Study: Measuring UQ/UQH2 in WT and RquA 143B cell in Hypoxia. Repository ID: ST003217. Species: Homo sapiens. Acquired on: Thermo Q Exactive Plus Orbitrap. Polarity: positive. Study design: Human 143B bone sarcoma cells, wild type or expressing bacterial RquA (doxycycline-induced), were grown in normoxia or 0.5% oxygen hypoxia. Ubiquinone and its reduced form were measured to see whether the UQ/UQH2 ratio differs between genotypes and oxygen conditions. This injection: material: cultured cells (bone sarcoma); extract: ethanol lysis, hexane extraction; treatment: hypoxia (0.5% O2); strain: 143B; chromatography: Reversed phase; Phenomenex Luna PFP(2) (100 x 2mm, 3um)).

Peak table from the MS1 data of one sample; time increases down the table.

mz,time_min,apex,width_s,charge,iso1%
765.035,9.74,1.4e5,2,-,-
753.049,9.74,1.3e5,2,-,-
855.505,9.74,1.3e5,1,2,63
880.511,9.74,1.3e5,1,-,-
897.524,9.74,1.2e5,1,-,-
839.501,9.74,9.7e4,1,-,-
870.012,9.74,9.6e4,2,-,-
857.019,9.74,9.3e4,1,-,-
912.517,9.74,8.1e4,1,-,-
752.032,9.74,7.6e4,2,-,-
806.213,9.74,7.2e4,0,-,-
817.550,9.74,1.7e5,1,-,-
873.510,9.74,1.6e5,3,-,-
843.713,9.74,1.5e5,2,-,-
756.037,9.74,1.5e5,2,-,-
812.056,9.74,1.4e5,1,-,-
901.518,9.74,1.4e5,3,1,77
791.039,9.74,1.3e5,2,-,-
879.509,9.74,1.2e5,2,-,-
771.037,9.74,1.1e5,2,-,-
885.497,9.74,1.1e5,1,-,-
867.500,9.74,1.1e5,1,-,-
894.491,9.74,1.0e5,2,-,-
708.555,9.74,1.0e5,1,-,-
739.527,9.74,1.0e5,3,-,-
900.532,9.74,9.6e4,1,-,-
651.532,9.74,8.2e4,2,-,-
846.988,9.74,6.9e4,2,-,-
630.630,9.74,6.7e4,1,-,-
767.042,9.74,1.7e5,3,-,-
869.486,9.74,1.4e5,2,-,-
845.500,9.74,1.2e5,3,-,-
779.047,9.74,1.1e5,1,-,-
859.508,9.74,1.1e5,1,-,-
723.616,9.74,9.9e4,2,-,-
824.077,9.74,9.8e4,2,-,-
896.516,9.74,9.4e4,2,-,-
944.484,9.74,9.1e4,1,-,-
884.503,9.74,7.9e4,2,-,-
943.485,9.74,7.8e4,1,-,-
